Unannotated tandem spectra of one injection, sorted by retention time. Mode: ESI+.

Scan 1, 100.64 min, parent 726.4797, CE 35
mz_values: [650.0082, 552.5085, 690.6310, 581.5566, 563.7010, 315.7190, 220.8247, 309.3412, 447.9585, 502.2657]
intensity_values: [100, 40, 40, 31, 30, 24, 23, 22, 22, 22]

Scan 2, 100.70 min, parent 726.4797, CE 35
mz_values: [529.3875, 530.3925, 690.5947, 502.2548, 334.8399, 468.4068, 534.7857, 665.2000, 315.7137, 375.3026]
intensity_values: [100, 72, 63, 40, 33, 30, 24, 24, 21, 20]

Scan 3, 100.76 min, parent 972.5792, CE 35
mz_values: [649.9847, 690.6091, 736.6469, 334.8447, 920.8011, 546.4208, 449.4804, 421.0611, 480.7891, 428.6845]
intensity_values: [100, 67, 54, 51, 39, 29, 18, 17, 17, 17]

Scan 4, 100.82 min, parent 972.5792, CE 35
mz_values: [736.6641, 690.6149, 849.9872, 502.2719, 895.9484, 460.4265, 858.9595, 480.4498, 531.3320, 504.8722]
intensity_values: [100, 88, 60, 55, 47, 46, 42, 37, 25, 24]

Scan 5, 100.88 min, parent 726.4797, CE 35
mz_values: [690.6093, 649.9777, 346.9621, 602.6013, 604.0444, 524.9161, 504.3617, 485.7580, 524.7248, 603.7428]
intensity_values: [100, 64, 45, 43, 36, 31, 31, 31, 30, 30]

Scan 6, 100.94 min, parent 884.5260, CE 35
mz_values: [736.6568, 650.0201, 789.2729, 334.8537, 849.9774, 526.2158, 383.4049, 502.2889, 745.2004, 502.3990]
intensity_values: [100, 90, 56, 56, 55, 49, 45, 40, 38, 37]

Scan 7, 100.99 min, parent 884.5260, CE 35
mz_values: [263.1120, 650.0122, 736.6797, 265.1100, 850.0057, 690.6303, 789.2795, 307.1376, 608.2882, 457.7769]
intensity_values: [100, 89, 67, 56, 48, 45, 42, 40, 33, 27]

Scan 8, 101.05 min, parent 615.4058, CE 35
mz_values: [334.8708, 597.3942, 381.0578, 609.1116, 381.1097, 525.9217, 526.2673, 498.7711, 610.7189, 308.8572]
intensity_values: [100, 100, 96, 43, 39, 38, 37, 36, 33, 31]

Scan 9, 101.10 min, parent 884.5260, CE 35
mz_values: [650.0176, 736.6894, 381.0570, 480.4691, 334.8578, 502.2888, 849.5073, 798.1378, 273.1294, 359.1516]
intensity_values: [100, 46, 33, 30, 25, 22, 21, 21, 19, 18]

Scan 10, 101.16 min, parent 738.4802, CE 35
mz_values: [650.0122, 736.6662, 690.6338, 334.8585, 381.0459, 394.6555, 315.7227, 301.7555, 356.2822, 572.7792]
intensity_values: [100, 88, 73, 48, 42, 24, 23, 17, 17, 16]

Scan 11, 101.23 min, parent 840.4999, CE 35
mz_values: [650.0063, 334.8545, 690.6064, 378.4265, 465.2938, 552.1113, 455.6863, 409.1396, 480.3358, 443.8188]
intensity_values: [100, 53, 42, 35, 28, 25, 25, 23, 23, 22]

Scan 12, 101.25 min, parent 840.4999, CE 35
mz_values: [840.4986, 263.1124, 736.6708, 334.8566, 650.0139, 295.1387, 265.1089, 690.6319, 662.1746, 837.6958]
intensity_values: [100, 2, 1, 1, 1, 1, 1, 1, 1, 1]

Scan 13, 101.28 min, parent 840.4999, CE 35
mz_values: [690.6331, 650.0095, 381.0460, 789.3003, 306.9282, 789.6498, 592.5655, 356.4341, 247.9486, 281.7974]
intensity_values: [100, 85, 74, 63, 42, 36, 35, 33, 32, 32]

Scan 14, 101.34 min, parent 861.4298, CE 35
mz_values: [850.0054, 736.6631, 460.4271, 334.8611, 613.8731, 584.3613, 495.1273, 482.6731, 610.4139, 581.4472]
intensity_values: [100, 91, 83, 61, 48, 48, 35, 33, 33, 32]

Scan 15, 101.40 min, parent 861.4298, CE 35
mz_values: [581.6115, 526.1716, 690.6059, 650.0340, 649.9689, 480.4179, 849.9777, 613.9133, 425.0253, 363.9349]
intensity_values: [100, 99, 86, 70, 67, 60, 60, 56, 43, 41]

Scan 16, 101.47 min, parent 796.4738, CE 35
mz_values: [650.0030, 690.6292, 315.7143, 307.1436, 460.4146, 506.2421, 441.9183, 251.1376, 342.0787, 690.0748]
intensity_values: [100, 76, 31, 27, 24, 20, 19, 19, 19, 18]

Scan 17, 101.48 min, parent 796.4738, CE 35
mz_values: [263.1123, 251.1122, 650.0065, 265.1100, 235.0987, 279.1247, 690.6149, 309.1353, 307.1378, 517.3186]
intensity_values: [100, 99, 36, 33, 33, 22, 18, 17, 14, 14]

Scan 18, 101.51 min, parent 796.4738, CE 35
mz_values: [263.1121, 251.1123, 491.2609, 650.0186, 235.0995, 781.4506, 265.1099, 279.1257, 309.1378, 381.0520]
intensity_values: [100, 96, 76, 36, 35, 34, 28, 26, 20, 19]

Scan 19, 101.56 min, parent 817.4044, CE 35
mz_values: [690.6231, 381.0384, 649.9743, 315.7209, 754.8633, 613.9662, 375.0777, 421.6782, 363.7088, 488.1054]
intensity_values: [100, 57, 43, 40, 37, 34, 26, 26, 25, 24]

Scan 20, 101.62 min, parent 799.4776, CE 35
mz_values: [491.2626, 781.4542, 690.6168, 789.2563, 424.9972, 649.9856, 497.4454, 381.0380, 502.2703, 416.9624]
intensity_values: [100, 86, 53, 33, 31, 27, 23, 21, 20, 19]

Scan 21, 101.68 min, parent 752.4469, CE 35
mz_values: [381.0293, 334.8442, 650.0007, 221.0013, 500.8798, 498.0423, 550.3904, 750.2532, 519.2915, 552.2766]
intensity_values: [100, 69, 69, 58, 55, 47, 44, 42, 41, 40]

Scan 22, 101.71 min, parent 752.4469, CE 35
mz_values: [650.0189, 263.1120, 251.1125, 690.6456, 736.6877, 367.1779, 381.0455, 295.1388, 502.2878, 645.3707]
intensity_values: [100, 96, 85, 67, 59, 51, 41, 40, 38, 34]

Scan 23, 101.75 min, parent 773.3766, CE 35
mz_values: [690.6336, 315.7217, 650.0122, 258.9059, 763.2289, 667.7430, 690.4276, 693.6960, 382.8884, 703.3430]
intensity_values: [100, 69, 50, 42, 34, 31, 31, 31, 31, 31]

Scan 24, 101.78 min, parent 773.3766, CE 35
mz_values: [773.3775, 690.6280, 425.0088, 431.8078, 263.1034, 696.6270, 763.7328, 759.6267, 334.8591, 650.8931]
intensity_values: [100, 29, 17, 12, 11, 10, 10, 10, 10, 9]

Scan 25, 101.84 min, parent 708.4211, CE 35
mz_values: [690.6119, 649.9773, 460.4131, 468.3846, 556.3953, 381.0379, 315.7136, 575.1017, 334.8498, 290.3282]
intensity_values: [100, 64, 47, 41, 36, 36, 32, 32, 32, 26]

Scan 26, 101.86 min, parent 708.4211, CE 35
mz_values: [251.1126, 263.1125, 221.0839, 235.0993, 219.0865, 207.0864, 279.1254, 295.1387, 265.1096, 307.1389]
intensity_values: [100, 60, 42, 40, 35, 21, 18, 16, 12, 11]

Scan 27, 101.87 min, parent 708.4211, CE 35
mz_values: [251.1126, 263.1127, 221.0839, 235.0993, 219.0864, 295.1390, 207.0863, 279.1255, 265.1094, 307.1387]
intensity_values: [100, 49, 47, 34, 30, 19, 19, 18, 16, 15]

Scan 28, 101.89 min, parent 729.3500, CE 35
mz_values: [690.6264, 502.2827, 381.0467, 355.9546, 571.9279, 240.2200, 593.6769, 457.1986, 619.0887, 561.3995]
intensity_values: [100, 62, 41, 34, 32, 30, 30, 29, 28, 26]

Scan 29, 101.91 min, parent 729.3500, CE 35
mz_values: [649.9956, 690.6319, 334.8454, 442.1937, 720.1462, 600.0564, 383.0858, 585.5490, 631.3042, 552.5267]
intensity_values: [100, 63, 33, 22, 21, 21, 21, 19, 19, 19]

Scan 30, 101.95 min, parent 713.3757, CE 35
mz_values: [713.3760, 649.9911, 381.0332, 502.2673, 548.5494, 267.8871, 419.0211, 574.9613, 418.9752, 496.2601]
intensity_values: [100, 4, 2, 2, 1, 1, 1, 1, 1, 1]

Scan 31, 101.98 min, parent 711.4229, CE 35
mz_values: [649.9933, 502.2787, 410.8616, 525.5108, 597.2482, 199.1731, 345.3180, 221.8880, 334.8539, 345.2723]
intensity_values: [100, 56, 39, 39, 32, 28, 26, 26, 26, 25]

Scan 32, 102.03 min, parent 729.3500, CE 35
mz_values: [649.9901, 581.6033, 381.0259, 381.0368, 703.5264, 334.8374, 306.9540, 480.4560, 425.0158, 502.2885]
intensity_values: [100, 58, 36, 34, 33, 29, 27, 27, 26, 23]

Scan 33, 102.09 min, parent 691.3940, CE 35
mz_values: [650.0027, 277.2722, 185.8526, 307.6859, 559.0917, 301.1182, 613.7554, 503.3346, 613.4394, 211.1802]
intensity_values: [100, 81, 76, 57, 49, 47, 46, 43, 42, 38]

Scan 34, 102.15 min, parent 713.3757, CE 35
mz_values: [713.3783, 502.2687, 381.0439, 460.9144, 552.5724, 527.5507, 334.8568, 334.9853, 624.5352, 483.7945]
intensity_values: [100, 8, 4, 4, 3, 3, 3, 3, 2, 2]

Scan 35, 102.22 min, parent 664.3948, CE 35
mz_values: [502.2626, 381.0302, 450.3409, 583.5401, 429.0838, 212.9212, 250.0495, 458.4783, 637.6367, 480.0895]
intensity_values: [100, 96, 56, 50, 40, 39, 38, 37, 34, 32]

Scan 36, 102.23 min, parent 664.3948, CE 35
mz_values: [251.1127, 263.1126, 235.0993, 219.0865, 207.0863, 221.0841, 191.0732, 279.1257, 265.1097, 295.1385]
intensity_values: [100, 81, 75, 64, 50, 49, 32, 18, 11, 9]

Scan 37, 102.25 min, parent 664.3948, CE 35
mz_values: [235.0997, 251.1138, 526.2258, 253.1093, 552.5464, 263.1145, 381.0410, 471.4106, 519.9644, 251.1359]
intensity_values: [100, 77, 63, 61, 40, 37, 37, 35, 30, 26]

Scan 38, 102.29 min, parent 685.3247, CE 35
mz_values: [581.5648, 315.7344, 381.0515, 492.9901, 221.0146, 380.9821, 258.1287, 613.4517, 236.2175, 373.9974]
intensity_values: [100, 94, 89, 77, 77, 59, 48, 43, 42, 42]

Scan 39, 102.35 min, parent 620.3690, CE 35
mz_values: [502.2850, 334.8595, 381.0435, 204.9290, 325.0222, 334.3164, 283.3445, 524.3519, 325.0929, 467.0795]
intensity_values: [100, 89, 62, 59, 41, 34, 34, 34, 33, 33]

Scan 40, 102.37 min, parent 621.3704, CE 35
mz_values: [251.1127, 263.1127, 207.0864, 219.0865, 191.0731, 221.0841, 235.0994, 295.1390, 307.1386, 279.1255]
intensity_values: [100, 48, 41, 36, 28, 21, 15, 11, 11, 11]

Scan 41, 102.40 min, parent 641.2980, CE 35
mz_values: [559.5072, 315.7257, 381.0306, 529.0751, 200.9129, 467.8609, 531.0800, 409.3917, 307.6854, 484.7449]
intensity_values: [100, 87, 74, 70, 57, 57, 56, 56, 54, 53]

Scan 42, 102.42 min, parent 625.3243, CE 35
mz_values: [625.3235, 549.9331, 315.7263, 373.2939, 334.8585, 363.1983, 251.1467, 299.2398, 577.4758, 589.6324]
intensity_values: [100, 4, 4, 4, 4, 4, 4, 3, 3, 3]

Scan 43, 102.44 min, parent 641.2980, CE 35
mz_values: [381.0395, 334.8516, 240.2215, 441.7650, 232.0643, 550.6048, 499.7575, 319.1820, 499.9660, 185.9155]
intensity_values: [100, 90, 55, 35, 32, 32, 30, 30, 29, 29]

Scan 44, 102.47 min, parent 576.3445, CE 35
mz_values: [315.7306, 334.8657, 486.2474, 304.2281, 526.1095, 442.2204, 158.9743, 336.7827, 304.0597, 246.1229]
intensity_values: [100, 74, 49, 45, 36, 35, 35, 31, 28, 28]

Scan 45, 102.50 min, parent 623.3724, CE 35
mz_values: [425.0106, 502.2874, 315.7229, 178.9200, 312.2460, 227.9628, 581.4891, 547.2358, 227.9067, 581.6941]
intensity_values: [100, 91, 86, 46, 42, 41, 41, 41, 39, 37]

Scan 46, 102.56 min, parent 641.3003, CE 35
mz_values: [334.8531, 315.7193, 381.0402, 345.3501, 525.9714, 260.7233, 211.8504, 195.2387, 195.2459, 185.1279]
intensity_values: [100, 83, 56, 42, 41, 36, 33, 32, 32, 31]

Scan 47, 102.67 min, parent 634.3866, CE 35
mz_values: [425.0187, 445.4760, 381.0476, 334.8619, 581.6253, 310.8926, 480.4314, 364.8114, 441.8968, 526.3928]
intensity_values: [100, 91, 89, 86, 78, 54, 54, 53, 52, 46]

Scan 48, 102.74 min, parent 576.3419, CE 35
mz_values: [207.0864, 251.1127, 263.1127, 191.0732, 219.0865, 469.2640, 295.1389, 307.1385, 208.0848, 351.1645]
intensity_values: [100, 98, 49, 26, 24, 21, 20, 12, 10, 10]

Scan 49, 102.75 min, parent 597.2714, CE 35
mz_values: [381.0354, 425.0001, 502.2740, 213.0544, 458.7515, 226.1348, 526.0577, 226.0939, 240.2455, 581.8727]
intensity_values: [100, 79, 69, 66, 39, 38, 37, 37, 36, 36]

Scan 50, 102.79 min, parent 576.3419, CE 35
mz_values: [251.1128, 207.0866, 470.2660, 263.1129, 252.1112, 219.0867, 253.1099, 208.0847, 295.1392, 469.2643]
intensity_values: [100, 76, 59, 35, 31, 25, 23, 22, 21, 20]

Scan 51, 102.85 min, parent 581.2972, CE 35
mz_values: [581.2982, 381.0418, 334.8609, 250.0323, 311.1141, 310.9287, 401.3189, 386.9344, 176.8072, 387.4605]
intensity_values: [100, 54, 17, 17, 16, 16, 16, 16, 15, 15]

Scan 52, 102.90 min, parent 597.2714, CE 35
mz_values: [502.2873, 240.2285, 164.8034, 290.7994, 381.0545, 527.3545, 587.8081, 587.2842, 457.2729, 436.1854]
intensity_values: [100, 79, 74, 72, 67, 65, 62, 60, 57, 47]

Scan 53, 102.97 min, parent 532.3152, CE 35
mz_values: [207.0861, 299.2803, 525.8298, 170.1824, 406.9674, 356.0491, 218.8079, 406.9435, 231.2609, 409.1649]
intensity_values: [100, 26, 25, 24, 24, 23, 23, 23, 22, 22]

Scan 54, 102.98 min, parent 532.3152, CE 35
mz_values: [207.0864, 426.2399, 163.0602, 251.1129, 208.0847, 263.1130, 425.2382, 295.1393, 425.0240, 296.1423]
intensity_values: [100, 31, 24, 19, 13, 12, 11, 10, 8, 8]

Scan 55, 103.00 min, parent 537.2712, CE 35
mz_values: [537.2702, 381.0567, 502.3024, 249.8903, 167.8156, 291.7630, 291.7943, 282.0617, 510.0494, 510.2418]
intensity_values: [100, 4, 2, 1, 1, 1, 1, 1, 1, 1]

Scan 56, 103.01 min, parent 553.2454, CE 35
mz_values: [502.2900, 334.8670, 315.7261, 424.8585, 530.3113, 460.4447, 322.2605, 415.1614, 299.3442, 550.6099]
intensity_values: [100, 82, 78, 51, 48, 47, 46, 45, 43, 43]

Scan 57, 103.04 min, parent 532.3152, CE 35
mz_values: [334.8753, 207.0868, 502.3070, 427.2318, 209.0835, 434.4455, 441.8749, 189.1832, 382.9456, 432.3985]
intensity_values: [100, 95, 91, 78, 77, 62, 48, 46, 43, 36]

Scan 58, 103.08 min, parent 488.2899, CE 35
mz_values: [381.2117, 251.1129, 381.0594, 334.8699, 425.0246, 160.1585, 451.4037, 433.1197, 479.9890, 156.0153]
intensity_values: [100, 53, 46, 37, 31, 30, 28, 21, 17, 14]

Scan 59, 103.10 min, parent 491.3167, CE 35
mz_values: [334.8685, 480.2103, 375.4199, 453.0165, 266.1394, 281.1976, 131.9474, 170.1022, 151.8578, 170.1238]
intensity_values: [100, 55, 50, 43, 41, 39, 39, 36, 35, 31]

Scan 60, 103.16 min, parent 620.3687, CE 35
mz_values: [221.0847, 251.1135, 207.0869, 219.0870, 263.1133, 235.0997, 191.0739, 323.1518, 334.8607, 307.1394]
intensity_values: [100, 90, 38, 32, 30, 25, 24, 11, 11, 10]

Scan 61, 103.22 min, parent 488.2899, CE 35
mz_values: [382.2140, 251.1124, 381.2116, 252.1115, 340.1666, 339.1638, 381.0316, 403.1100, 263.0978, 316.0332]
intensity_values: [100, 51, 43, 20, 20, 17, 8, 6, 5, 5]

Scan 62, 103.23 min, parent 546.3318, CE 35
mz_values: [296.3315, 294.3166, 442.0324]
intensity_values: [100, 7, 4]

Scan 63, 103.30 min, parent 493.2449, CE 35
mz_values: [493.2444, 334.8740, 263.0837, 389.7133, 409.2368, 215.2757, 291.2154, 150.0529, 441.8653, 247.0415]
intensity_values: [100, 11, 8, 5, 4, 4, 4, 4, 4, 4]

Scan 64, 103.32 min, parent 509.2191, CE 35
mz_values: [381.0550, 315.7314, 334.8633, 442.1035, 381.1325, 326.3034, 304.9272, 362.4387, 286.0500, 304.9768]
intensity_values: [100, 91, 77, 52, 44, 42, 40, 40, 38, 38]

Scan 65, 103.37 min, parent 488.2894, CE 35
mz_values: [383.2088, 253.1101, 381.2111, 251.1131, 382.2152, 334.8637, 341.1590, 281.8783, 252.1111, 381.0517]
intensity_values: [100, 56, 50, 46, 43, 27, 17, 15, 13, 12]

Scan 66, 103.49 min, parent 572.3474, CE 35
mz_values: [315.7062, 278.7442, 456.4207, 220.9993, 317.3655, 184.0129, 341.2127, 278.6919, 409.1592, 201.7840]
intensity_values: [100, 71, 62, 61, 61, 56, 50, 49, 48, 42]

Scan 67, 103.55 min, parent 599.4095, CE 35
mz_values: [581.5552, 334.8390, 381.0208, 507.3505, 424.9886, 587.5786, 582.3816, 480.4769, 525.9209, 597.2123]
intensity_values: [100, 33, 25, 24, 21, 15, 14, 13, 13, 12]

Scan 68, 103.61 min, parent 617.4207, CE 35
mz_values: [599.4098, 394.6528, 581.5774, 515.6555, 606.4946, 413.1827, 539.8911, 493.0038, 460.3396, 272.8503]
intensity_values: [100, 79, 75, 64, 47, 43, 41, 37, 37, 37]

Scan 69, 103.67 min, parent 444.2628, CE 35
mz_values: [338.1885, 337.1859, 296.1411, 295.1399, 256.9826, 338.3634, 337.2197, 374.1793, 338.0525, 347.7006]
intensity_values: [100, 42, 13, 13, 10, 6, 5, 5, 5, 5]

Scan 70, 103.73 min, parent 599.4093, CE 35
mz_values: [583.4049, 509.3526, 508.3530, 470.2522, 552.5336, 580.5896, 294.3666, 285.7749, 197.2465, 504.8457]
intensity_values: [100, 80, 32, 12, 12, 12, 11, 10, 10, 9]

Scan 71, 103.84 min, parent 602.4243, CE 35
mz_values: [510.3591, 552.4957, 356.4332, 442.0118, 432.6501, 345.8537, 332.1554, 580.9487, 529.1707, 441.8595]
intensity_values: [100, 67, 59, 53, 44, 34, 31, 30, 28, 28]

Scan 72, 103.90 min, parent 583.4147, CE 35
mz_values: [565.4056, 564.3917, 490.3486, 221.1544, 524.3607, 567.3874, 509.3401, 502.2748, 375.2687, 377.2503]
intensity_values: [100, 69, 18, 17, 17, 16, 14, 14, 13, 13]

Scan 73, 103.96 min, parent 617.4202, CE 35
mz_values: [600.4131, 315.7199, 381.0366, 549.6548, 258.2877, 209.2079, 344.8287, 581.1333, 430.9633, 188.1622]
intensity_values: [100, 46, 41, 27, 26, 23, 22, 21, 19, 19]

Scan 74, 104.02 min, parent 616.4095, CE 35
mz_values: [523.3438, 597.3967, 377.2485, 502.2618, 424.9947, 389.2485, 286.1939, 315.7093, 598.4018, 579.3952]
intensity_values: [100, 60, 13, 12, 9, 9, 9, 8, 8, 8]

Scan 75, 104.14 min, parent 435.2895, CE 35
mz_values: [299.2020, 430.1547, 263.7108, 398.7703, 334.8559, 182.8074, 128.0350, 221.0298, 409.2676, 359.3774]
intensity_values: [100, 91, 82, 80, 77, 74, 63, 60, 59, 57]

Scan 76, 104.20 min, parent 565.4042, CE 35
mz_values: [334.8388, 315.7051, 291.1627, 433.1174, 315.7238, 331.1292, 210.8307, 172.8844, 372.2819, 210.8488]
intensity_values: [100, 63, 57, 51, 49, 38, 30, 30, 30, 29]

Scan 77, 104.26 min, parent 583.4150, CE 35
mz_values: [566.4012, 381.0277, 315.7187, 334.8501, 424.9906, 334.0227, 566.1339, 195.0779, 566.2101, 372.4172]
intensity_values: [100, 74, 61, 61, 60, 48, 48, 45, 44, 41]

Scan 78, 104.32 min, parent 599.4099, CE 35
mz_values: [581.3984, 507.3472, 391.2627, 221.1535, 563.3930, 377.2460, 334.8477, 419.2923, 353.2495, 525.3305]
intensity_values: [100, 76, 18, 18, 15, 14, 14, 13, 10, 9]

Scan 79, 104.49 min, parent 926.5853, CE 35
mz_values: [736.6821, 581.5797, 690.6364, 849.9914, 598.5587, 315.7150, 851.0364, 736.5135, 334.9838, 334.8495]
intensity_values: [100, 78, 71, 60, 47, 44, 34, 31, 31, 28]

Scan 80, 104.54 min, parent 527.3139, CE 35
mz_values: [393.2029]
intensity_values: [100]

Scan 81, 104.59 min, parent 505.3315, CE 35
mz_values: [296.3331, 502.2976, 334.8617, 324.2046, 455.3038, 448.3955, 402.2324, 497.4900, 455.2418, 351.0471]
intensity_values: [100, 82, 79, 74, 46, 38, 38, 36, 36, 35]

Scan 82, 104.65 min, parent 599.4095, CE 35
mz_values: [509.3560, 583.4073, 508.3522, 582.3995, 166.1299, 588.8460, 502.3064, 480.3873, 271.3143, 580.9608]
intensity_values: [100, 92, 45, 30, 13, 12, 10, 10, 9, 9]

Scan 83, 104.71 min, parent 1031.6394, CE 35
mz_values: [736.7026, 334.8689, 920.8847, 850.0272, 690.6680, 946.5575, 757.8585, 525.9869, 758.2302, 945.3939]
intensity_values: [100, 47, 42, 37, 31, 22, 22, 20, 19, 18]

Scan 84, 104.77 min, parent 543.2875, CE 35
mz_values: [409.1782]
intensity_values: [100]

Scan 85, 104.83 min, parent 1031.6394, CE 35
mz_values: [690.6397, 381.0336, 315.7273, 540.7671, 582.1036, 489.4859, 381.0013, 850.6486, 388.7176, 450.6946]
intensity_values: [100, 67, 53, 46, 41, 40, 40, 36, 35, 32]

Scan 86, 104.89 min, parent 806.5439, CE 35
mz_values: [690.6325, 381.0412, 334.8554, 500.4826, 589.2768, 581.3654, 666.5245, 447.7408, 263.8864, 497.8263]
intensity_values: [100, 74, 64, 53, 38, 36, 29, 27, 27, 24]

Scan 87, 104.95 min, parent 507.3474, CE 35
mz_values: [334.8743, 296.3312, 405.2838, 447.3834, 394.6708, 495.0287, 262.9276, 296.3563, 285.8903, 406.1233]
intensity_values: [100, 78, 69, 66, 62, 37, 37, 36, 35, 34]

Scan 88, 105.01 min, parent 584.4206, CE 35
mz_values: [425.0270, 502.2935, 243.2029, 199.1944, 158.1118, 419.1782, 387.7367, 199.2393, 338.9150, 262.9973]
intensity_values: [100, 92, 70, 52, 46, 44, 44, 44, 43, 41]

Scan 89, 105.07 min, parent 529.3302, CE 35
mz_values: [395.2197, 393.2041]
intensity_values: [100, 81]

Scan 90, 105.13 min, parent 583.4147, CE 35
mz_values: [502.3066, 480.4409, 334.8669, 381.0736, 552.5519, 378.0341, 425.0515, 157.8598, 441.4352, 199.0936]
intensity_values: [100, 94, 85, 85, 76, 63, 61, 55, 54, 52]

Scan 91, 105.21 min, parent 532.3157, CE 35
mz_values: [207.0868, 425.2387, 251.1132, 295.1394, 263.1133, 163.0606, 351.1657, 383.1914, 307.1393, 339.1654]
intensity_values: [100, 69, 51, 40, 24, 24, 20, 14, 8, 6]

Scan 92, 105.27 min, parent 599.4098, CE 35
mz_values: [581.5892, 334.8589, 580.8909, 381.0486, 568.2119, 458.7764, 271.0383, 458.8087, 458.9018, 502.2612]
intensity_values: [100, 32, 30, 22, 19, 16, 16, 15, 14, 14]

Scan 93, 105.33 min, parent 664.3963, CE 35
mz_values: [588.0580, 486.0255, 426.0038, 532.0315, 502.2861, 600.0573, 570.0446, 381.0463, 394.6578, 545.2788]
intensity_values: [100, 95, 17, 11, 11, 11, 10, 9, 8, 7]

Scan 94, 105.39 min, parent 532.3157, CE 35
mz_values: [425.2390, 381.0519, 502.2940, 207.0864, 295.1430, 502.0287, 358.3419, 424.0956, 380.8445, 171.8106]
intensity_values: [100, 59, 54, 41, 36, 31, 29, 29, 26, 26]

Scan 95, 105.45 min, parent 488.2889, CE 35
mz_values: [207.9247, 329.9667, 409.1023, 363.3993, 221.9472, 320.9195, 265.7704, 432.9567, 329.8608, 196.8564]
intensity_values: [100, 94, 93, 88, 86, 86, 85, 82, 81, 80]

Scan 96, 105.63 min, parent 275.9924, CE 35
mz_values: [81.9194, 110.0978, 213.1697, 167.8236, 207.8540, 236.9719, 174.0132, 70.0946, 113.0408, 167.8296]
intensity_values: [100, 81, 77, 67, 66, 63, 58, 58, 56, 54]

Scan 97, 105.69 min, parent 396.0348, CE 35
mz_values: [334.8602, 315.7278, 137.9866, 173.2243, 284.0647, 314.0345, 201.1081, 201.1201, 313.9991, 314.1544]
intensity_values: [100, 64, 39, 36, 34, 30, 29, 28, 28, 27]

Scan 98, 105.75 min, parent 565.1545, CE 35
mz_values: [502.2878, 534.5941, 435.8094, 480.2138, 234.0864, 430.2756, 539.6897, 418.6763, 552.3227, 552.4016]
intensity_values: [100, 88, 72, 68, 58, 57, 53, 47, 47, 46]

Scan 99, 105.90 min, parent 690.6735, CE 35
mz_values: [598.9789, 414.0856, 480.2360, 485.9599, 252.0488, 396.9928, 480.7160, 508.6142, 409.2096, 227.0546]
intensity_values: [100, 73, 67, 56, 55, 54, 52, 51, 49, 49]

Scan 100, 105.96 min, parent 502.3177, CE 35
mz_values: [381.0459, 315.7245, 404.9066, 417.8269, 155.0583, 497.4178, 338.2831, 354.0621, 157.9392, 404.7795]
intensity_values: [100, 85, 44, 42, 40, 38, 37, 34, 31, 30]

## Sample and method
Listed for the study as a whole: Petroselinum crispum, blank sample
Instrument: LTQ-FT (Thermo Fisher Scientific)
Run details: treatment: greenhouse grown; organism: Petroselinum crispum; tissue: shoot
Project: LC-MS analysis of parsley
